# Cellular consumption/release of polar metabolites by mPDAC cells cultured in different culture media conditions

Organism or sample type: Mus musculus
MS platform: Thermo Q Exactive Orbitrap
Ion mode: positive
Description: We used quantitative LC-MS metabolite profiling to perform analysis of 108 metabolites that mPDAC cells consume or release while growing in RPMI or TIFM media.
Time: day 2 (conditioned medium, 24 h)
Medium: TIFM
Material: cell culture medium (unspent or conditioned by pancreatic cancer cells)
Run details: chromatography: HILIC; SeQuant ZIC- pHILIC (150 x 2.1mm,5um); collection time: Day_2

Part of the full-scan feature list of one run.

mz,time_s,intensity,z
289.153,531,4.2e5,-
300.260,531,1.8e5,-
247.130,531,1.4e5,-
332.186,531,9.5e4,-
163.076,531,4.4e4,-
205.083,532,1.7e5,-
162.098,532,1.4e5,-
203.103,532,1.1e5,-
197.151,532,9.7e4,-
174.097,532,8.7e4,-
240.176,532,7.8e4,-
192.144,532,5.7e4,-
208.128,532,5.7e4,-
158.057,533,1.6e5,-
211.130,533,1.4e5,-
212.114,533,1.2e5,-
148.061,533,8.2e4,-
662.502,533,4.3e4,-
231.125,533,4.3e4,-
357.135,535,1.9e5,-
235.093,535,1.4e5,-
263.136,535,1.1e5,-
334.140,535,8.4e4,-
280.154,535,8.3e4,-
292.153,535,5.7e4,-
142.087,535,5.4e4,-
480.955,535,4.5e4,-
284.135,536,2.4e5,-
150.113,536,2.0e5,-
162.107,536,1.4e5,-
129.076,536,5.3e4,-
391.962,536,4.6e4,-
196.061,536,4.5e4,-
280.166,537,1.9e5,-
193.134,537,1.6e5,-
260.975,537,1.1e5,-
253.079,537,1.0e5,-
155.107,537,8.8e4,-
337.135,537,6.8e4,-
199.072,537,6.6e4,-
319.163,537,4.5e4,-
687.203,538,2.4e5,-
238.992,538,1.8e5,-
240.990,538,6.6e4,-
500.891,538,4.5e4,-
686.200,538,4.5e4,-
138.907,538,4.4e4,-
320.167,539,6.1e5,-
233.064,539,4.1e5,1
185.056,539,3.3e5,1
203.016,539,3.2e5,-
205.069,539,2.9e5,-
262.145,539,9.4e4,-
131.082,539,9.0e4,-
423.999,539,7.2e4,-
583.174,539,6.3e4,-
218.103,539,5.5e4,-
314.147,539,4.7e4,-
163.076,539,4.5e4,-
714.029,541,1.5e5,-
254.070,541,1.3e5,-
91.059,541,1.0e5,-
724.976,541,9.1e4,-
376.898,541,8.4e4,-
720.982,541,6.7e4,-
302.137,541,6.3e4,-
265.159,541,5.2e4,-
716.026,542,2.4e5,-
159.052,542,1.8e5,-
228.108,542,1.2e5,-
181.034,542,1.1e5,-
176.078,542,1.0e5,-
284.107,542,8.6e4,-
289.335,542,4.1e4,-
210.098,543,6.4e4,-
182.033,543,5.4e4,-
196.007,543,4.6e4,-
79.228,543,4.1e4,-
353.234,544,1.1e5,-
336.088,545,4.8e4,-
709.074,547,6.6e5,1
552.062,547,9.9e4,-
874.074,547,9.6e4,-
340.048,547,8.7e4,-
873.076,547,8.6e4,-
875.073,547,8.6e4,1
226.069,547,7.2e4,-
79.229,547,6.5e4,-
171.077,547,6.5e4,-
605.064,547,6.3e4,-
501.055,547,5.9e4,-
499.058,547,5.7e4,-
79.007,547,4.7e4,-
717.062,548,6.9e5,1
553.060,548,6.4e4,-
336.054,548,5.5e4,-
179.041,548,5.3e4,-
285.048,548,4.9e4,-
144.066,548,4.8e4,-
871.079,548,4.7e4,-
609.058,548,4.4e4,-
130.050,549,1.6e5,-
338.051,549,1.3e5,-
721.056,549,1.2e5,-
554.057,549,7.5e4,1
872.078,549,7.4e4,-
446.055,549,6.3e4,-
177.044,549,6.2e4,-
194.010,549,5.3e4,-
444.057,549,5.1e4,-
79.451,549,4.8e4,-
342.045,549,4.4e4,-
707.077,550,1.9e5,-
722.017,550,1.7e5,-
313.984,550,8.1e4,-
497.062,550,5.4e4,-
343.006,550,5.3e4,-
607.061,550,5.0e4,-
718.023,551,2.6e5,-
720.021,551,2.4e5,-
198.011,551,4.8e4,-
551.064,551,4.7e4,-
724.014,553,7.1e4,-
227.125,554,4.0e5,-
198.098,554,3.9e5,-
244.080,554,3.4e5,-
233.064,554,2.5e5,-
120.061,554,1.8e5,-
271.143,554,1.7e5,-
179.104,554,1.6e5,-
135.067,554,1.4e5,-
252.145,554,1.2e5,-
178.109,554,9.3e4,-
261.139,554,7.6e4,-
215.095,554,7.6e4,-
247.141,554,6.1e4,-
330.203,554,5.9e4,-
153.078,554,5.5e4,-
119.072,555,8.4e5,-
212.114,555,4.2e5,-
254.116,555,3.4e5,-
149.115,555,2.5e5,-
215.067,555,1.9e5,-
236.105,555,1.9e5,-
308.092,555,1.6e5,-
250.100,555,1.5e5,-
204.118,555,1.4e5,-
212.106,555,1.4e5,-
219.098,555,1.1e5,-
301.075,555,1.0e5,-
80.948,555,1.0e5,-
330.170,555,8.5e4,-
103.087,555,4.7e4,-
131.091,556,9.8e5,-
147.115,556,7.2e5,-
203.053,556,5.9e5,-
136.079,556,4.6e5,-
302.072,556,4.2e5,-
209.073,556,2.2e5,-
129.104,556,1.8e5,-
212.087,556,1.6e5,-
276.098,556,6.4e4,-
164.030,557,5.9e5,-
234.078,557,5.9e5,-
116.071,557,3.9e5,-
283.123,557,2.0e5,-
214.100,557,1.9e5,-
120.054,557,1.7e5,-
200.165,557,9.7e4,-
332.148,558,5.4e5,-
120.062,558,5.4e5,-
120.070,558,4.3e5,-
162.104,558,2.8e5,-
144.983,558,2.6e5,-
156.095,558,2.2e5,-
358.198,558,2.1e5,-
198.043,558,1.7e5,-
95.061,560,2.7e5,-
74.097,563,7.6e5,-
301.172,564,8.4e5,-
341.042,568,9.3e5,-
98.002,568,9.3e5,-
98.953,571,9.5e5,-
74.243,573,9.2e5,-
84.881,574,7.8e5,-
75.805,575,9.6e5,-
74.235,575,9.2e5,-
74.245,576,7.5e5,-
119.963,579,9.2e5,-
81.563,579,8.9e5,-
108.151,580,9.0e5,-
85.208,581,7.3e5,-
165.625,582,8.0e5,-
667.218,582,7.9e5,-
463.982,582,6.4e5,-
358.105,587,9.8e5,-
271.361,588,5.2e5,-
176.484,589,3.5e5,-
358.165,590,7.2e5,-
130.108,590,5.5e5,-
